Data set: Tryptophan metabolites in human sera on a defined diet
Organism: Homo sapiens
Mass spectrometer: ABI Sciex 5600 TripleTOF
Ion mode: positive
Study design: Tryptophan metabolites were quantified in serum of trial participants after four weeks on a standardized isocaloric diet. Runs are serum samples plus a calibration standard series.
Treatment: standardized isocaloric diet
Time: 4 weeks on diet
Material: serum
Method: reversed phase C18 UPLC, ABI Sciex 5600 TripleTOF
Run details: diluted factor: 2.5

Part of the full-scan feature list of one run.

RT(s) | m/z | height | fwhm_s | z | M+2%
432 | 392.280 | 4.6e2 | 11 | - | -
432 | 193.141 | 3.7e2 | 9 | - | -
432 | 341.134 | 2.8e2 | 23 | - | -
432 | 141.106 | 2.7e2 | 14 | - | -
432 | 145.969 | 2.6e2 | 11 | - | -
432 | 353.357 | 2.5e2 | 11 | - | -
432 | 369.292 | 2.2e2 | 11 | - | -
432 | 234.007 | 2.2e2 | 16 | - | -
432 | 116.985 | 2.0e2 | 14 | - | -
432 | 369.397 | 1.8e2 | 7 | - | -
432 | 249.137 | 1.8e2 | 23 | - | -
432 | 107.958 | 1.7e2 | 11 | - | -
432 | 146.073 | 1.6e2 | 9 | - | -
432 | 235.118 | 1.6e2 | 18 | - | -
432 | 147.126 | 1.4e2 | 18 | - | -
432 | 86.066 | 1.1e2 | 7 | - | -
432 | 155.017 | 9.6e1 | 67 | - | -
432 | 207.159 | 8.3e1 | 28 | - | -
432 | 81.943 | 7.0e1 | 39 | - | -
435 | 132.057 | 5.4e2 | 9 | - | -
435 | 134.073 | 3.1e2 | 9 | - | -
435 | 167.123 | 1.4e2 | 32 | - | -
435 | 211.155 | 1.4e2 | 21 | - | -
435 | 235.018 | 7.3e1 | 25 | - | -
435 | 197.102 | 5.6e1 | 16 | - | -
435 | 194.104 | 4.3e1 | 18 | - | -
437 | 255.188 | 4.8e2 | 11 | - | -
437 | 189.108 | 1.5e2 | 21 | - | -
437 | 257.165 | 1.1e2 | 16 | - | -
437 | 115.950 | 7.0e1 | 41 | - | -
437 | 186.241 | 7.0e1 | 28 | - | -
437 | 160.979 | 6.5e1 | 28 | - | -
437 | 111.127 | 5.9e1 | 14 | - | -
439 | 413.317 | 9.9e1 | 16 | - | -
439 | 252.186 | 9.4e1 | 18 | - | -
439 | 55.009 | 8.2e1 | 14 | - | -
439 | 218.951 | 8.1e1 | 28 | - | -
439 | 218.132 | 7.9e1 | 23 | - | -
439 | 201.980 | 6.0e1 | 11 | - | -
439 | 172.010 | 5.7e1 | 37 | - | -
442 | 253.171 | 5.0e2 | 11 | - | -
442 | 312.184 | 2.8e2 | 14 | - | -
442 | 269.165 | 2.0e2 | 9 | - | -
442 | 181.104 | 1.5e2 | 28 | - | -
442 | 163.090 | 1.2e2 | 41 | - | -
442 | 188.081 | 1.0e2 | 11 | - | -
442 | 243.910 | 7.6e1 | 23 | - | -
442 | 274.198 | 6.9e1 | 16 | - | -
442 | 193.938 | 5.4e1 | 34 | - | -
442 | 217.886 | 4.2e1 | 18 | - | -
444 | 155.121 | 5.9e2 | 9 | - | -
444 | 135.093 | 2.1e2 | 9 | - | -
444 | 137.109 | 1.9e2 | 16 | - | -
444 | 121.076 | 8.0e1 | 30 | - | -
444 | 124.052 | 5.7e1 | 23 | - | -
446 | 344.131 | 3.7e2 | 16 | - | -
446 | 153.105 | 3.3e2 | 9 | - | -
446 | 139.019 | 3.0e2 | 7 | - | -
446 | 107.094 | 2.8e2 | 9 | - | -
446 | 143.120 | 2.1e2 | 11 | - | -
446 | 111.090 | 2.0e2 | 14 | - | -
446 | 191.125 | 8.7e1 | 37 | - | -
449 | 167.087 | 1.5e2 | 23 | - | -
449 | 138.067 | 6.3e1 | 25 | - | -
451 | 413.321 | 4.3e2 | 16 | - | -
451 | 351.197 | 2.8e2 | 9 | - | -
451 | 83.055 | 2.8e2 | 7 | - | -
451 | 209.104 | 2.3e2 | 11 | - | -
451 | 179.124 | 2.3e2 | 34 | - | -
451 | 140.106 | 2.1e2 | 16 | - | -
451 | 221.139 | 2.0e2 | 21 | - | -
451 | 234.116 | 1.8e2 | 30 | - | -
451 | 234.005 | 1.8e2 | 18 | - | -
451 | 305.191 | 1.6e2 | 14 | - | -
451 | 153.070 | 1.6e2 | 16 | - | -
451 | 251.152 | 1.4e2 | 23 | - | -
451 | 133.114 | 1.4e2 | 14 | - | -
451 | 144.115 | 1.3e2 | 46 | - | -
451 | 186.239 | 1.3e2 | 28 | - | -
451 | 351.345 | 1.3e2 | 11 | - | -
451 | 143.047 | 1.3e2 | 34 | - | -
451 | 144.079 | 1.2e2 | 14 | - | -
451 | 140.000 | 1.2e2 | 44 | - | -
451 | 156.117 | 1.1e2 | 9 | - | -
451 | 102.099 | 1.1e2 | 46 | - | -
451 | 158.096 | 9.8e1 | 16 | - | -
451 | 285.164 | 9.5e1 | 23 | - | -
451 | 91.513 | 9.2e1 | 18 | - | -
451 | 172.150 | 9.0e1 | 14 | - | -
451 | 227.222 | 8.3e1 | 16 | - | -
451 | 85.071 | 5.1e1 | 14 | - | -
451 | 113.069 | 4.4e1 | 23 | - | -
453 | 435.307 | 4.1e2 | 14 | - | -
453 | 352.351 | 3.6e2 | 18 | - | -
453 | 208.965 | 2.7e2 | 39 | - | -
453 | 371.143 | 1.3e2 | 37 | - | -
453 | 430.350 | 1.2e2 | 14 | - | -
453 | 171.096 | 8.2e1 | 60 | - | -
453 | 223.088 | 7.1e1 | 23 | - | -
453 | 253.206 | 7.1e1 | 51 | - | -
